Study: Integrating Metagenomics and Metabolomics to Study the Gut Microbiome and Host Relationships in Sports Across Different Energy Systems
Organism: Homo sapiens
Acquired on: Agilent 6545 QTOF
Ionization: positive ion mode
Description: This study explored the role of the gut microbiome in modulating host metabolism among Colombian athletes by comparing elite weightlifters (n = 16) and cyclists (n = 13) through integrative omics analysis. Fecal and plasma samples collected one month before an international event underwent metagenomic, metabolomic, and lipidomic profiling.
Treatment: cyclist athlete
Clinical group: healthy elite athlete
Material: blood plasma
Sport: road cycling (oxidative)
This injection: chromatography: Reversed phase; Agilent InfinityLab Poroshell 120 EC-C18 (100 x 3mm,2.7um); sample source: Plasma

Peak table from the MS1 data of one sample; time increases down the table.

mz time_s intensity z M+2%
456.312 942 2.7e3 - -
864.508 942 2.2e3 - -
899.498 942 1.8e3 - -
837.674 942 1.8e3 - -
887.517 942 1.7e3 - -
430.383 943 5.9e3 - -
805.501 943 3.0e3 - -
828.608 944 5.2e3 - -
564.440 944 3.4e3 - -
754.570 944 3.2e3 - -
755.587 944 1.5e3 - -
905.486 944 1.5e3 - -
722.549 944 1.4e3 - -
802.602 944 1.3e3 - -
885.508 944 1.2e3 - -
787.529 945 3.0e3 - -
813.043 945 1.8e3 - -
854.621 945 1.6e3 - -
820.676 945 1.4e3 - -
224.128 945 1.3e3 - -
829.682 945 1.3e3 - -
921.471 945 1.2e3 - -
184.087 946 4.3e3 - -
431.387 946 2.9e3 - -
838.687 946 1.4e3 - -
776.609 946 1.3e3 - -
726.612 947 1.9e3 - -
828.665 947 1.4e3 - -
765.561 948 2.7e3 - -
736.577 948 2.6e3 - -
863.505 948 2.2e3 - -
960.422 948 1.5e3 - -
826.581 948 1.2e3 - -
491.371 949 7.7e3 - -
415.357 949 5.4e3 - -
371.246 949 1.4e3 - -
861.501 950 4.2e3 - -
379.285 950 3.2e3 - -
391.355 950 2.4e3 - -
706.637 950 1.7e3 - -
700.526 950 1.6e3 - -
800.038 951 2.0e3 - -
550.630 951 1.8e3 - -
747.600 952 4.7e3 - -
139.112 952 3.3e3 - -
763.640 952 1.8e3 - -
406.369 953 6.4e3 1 -
360.324 953 5.6e3 - -
114.091 953 4.2e3 - -
503.411 953 4.1e3 - -
282.279 953 4.1e3 - -
128.107 953 3.8e3 - -
240.232 953 3.4e3 - -
135.117 953 3.2e3 - -
156.139 953 2.9e3 - -
95.086 953 2.6e3 - -
107.086 953 2.4e3 - -
83.086 953 2.2e3 - -
861.619 953 1.6e3 - -
844.577 954 1.9e3 - -
881.530 954 1.8e3 - -
790.684 954 1.7e3 - -
850.667 954 1.7e3 - -
825.618 954 1.7e3 - -
354.194 955 7.6e3 - -
313.168 955 7.2e3 - -
561.414 955 5.7e3 1 -
395.221 955 5.3e3 - -
845.529 955 4.8e3 - -
814.571 955 3.9e3 - -
753.585 955 3.8e3 - -
826.561 955 2.9e3 - -
764.597 955 2.6e3 - -
721.558 955 2.2e3 - -
751.544 955 2.1e3 - -
111.081 955 1.7e3 - -
847.534 955 1.7e3 - -
779.543 955 1.6e3 - -
149.059 955 1.4e3 - -
823.537 956 6.3e3 - -
821.624 956 5.5e3 - -
789.670 956 4.3e3 - -
97.101 956 3.4e3 - -
203.144 956 3.3e3 - -
816.621 956 3.0e3 - -
119.086 956 1.9e3 - -
842.607 956 1.7e3 - -
856.715 956 1.7e3 - -
129.018 956 1.7e3 - -
794.719 956 1.2e3 - -
714.588 956 1.2e3 - -
752.523 957 7.3e3 1 -
322.319 957 6.5e3 - -
184.170 957 4.6e3 - -
212.201 957 4.3e3 - -
226.217 957 4.3e3 - -
142.123 957 4.3e3 - -
170.154 957 4.0e3 - -
303.305 957 3.8e3 - -
198.186 957 3.6e3 - -
268.265 957 3.6e3 - -
254.248 957 3.5e3 - -
121.101 957 3.1e3 - -
296.296 957 3.0e3 - -
111.117 957 2.6e3 - -
149.133 957 2.3e3 - -
100.076 957 2.2e3 - -
767.687 957 1.8e3 - -
855.576 957 1.4e3 - -
332.351 957 1.4e3 - -
751.572 957 1.3e3 - -
822.485 958 4.2e3 - -
69.070 958 3.4e3 - -
429.406 958 2.3e3 - -
858.537 958 1.3e3 - -
540.500 959 6.6e3 1 -
757.593 959 3.8e3 - -
862.500 959 3.8e3 - -
123.117 959 1.8e3 - -
962.421 959 1.3e3 - -
281.248 960 7.9e3 - -
474.314 960 6.7e3 - -
557.458 960 3.1e3 - -
279.233 960 2.7e3 - -
565.406 960 2.5e3 1 -
133.101 960 1.9e3 - -
399.251 960 1.9e3 - -
801.038 960 1.8e3 - -
948.502 960 1.4e3 - -
883.978 960 1.2e3 - -
612.557 961 5.2e3 1 -
762.700 961 2.2e3 - -
177.112 961 1.8e3 - -
317.269 961 1.7e3 - -
878.483 961 1.7e3 - -
829.610 962 3.0e3 - -
730.572 962 2.9e3 - -
738.549 962 1.7e3 - -
794.059 962 1.7e3 - -
697.655 963 5.4e3 - -
753.562 963 2.7e3 - -
85.101 963 2.3e3 - -
700.523 964 4.8e3 - -
748.600 964 2.4e3 - -
342.247 964 2.0e3 - -
127.148 964 1.8e3 - -
720.555 964 3.1e3 - -
615.601 964 1.9e3 - -
775.634 964 1.8e3 - -
875.649 964 1.7e3 - -
840.516 964 1.4e3 - -
841.453 964 1.3e3 - -
862.626 964 1.2e3 - -
747.608 965 5.5e3 - -
740.554 965 2.8e3 - -
116.972 965 2.3e3 - -
491.371 965 2.3e3 - -
732.662 965 2.0e3 - -
790.674 965 1.5e3 - -
848.552 966 6.8e3 1 -
577.483 966 3.8e3 - -
754.573 966 2.9e3 - -
805.589 966 2.8e3 - -
856.714 966 2.8e3 - -
741.560 966 2.8e3 - -
805.617 966 2.6e3 - -
834.286 966 2.6e3 - -
149.037 966 2.6e3 - -
860.615 966 2.6e3 - -
283.264 966 2.5e3 - -
859.601 966 2.3e3 - -
848.649 966 2.0e3 - -
846.639 966 2.0e3 - -
433.368 966 2.0e3 - -
826.577 966 1.9e3 - -
716.523 966 1.8e3 - -
584.475 966 1.7e3 - -
758.325 966 1.4e3 - -
339.183 967 7.1e3 - -
656.495 967 4.7e3 - -
814.570 967 3.8e3 1 -
816.627 967 3.0e3 1 -
447.347 967 2.9e3 - -
920.470 967 2.2e3 - -
823.603 967 2.2e3 - -
844.624 967 2.1e3 - -
185.117 967 2.0e3 - -
767.621 967 2.0e3 - -
865.526 967 2.0e3 - -
575.468 967 1.9e3 - -
149.046 967 1.9e3 - -
816.701 967 1.8e3 - -
825.616 967 1.8e3 - -
850.605 967 1.7e3 - -
721.595 967 1.7e3 - -
831.630 967 1.4e3 - -
821.590 968 3.4e3 - -
561.489 968 2.4e3 - -
809.714 968 2.0e3 - -
866.503 968 1.9e3 - -
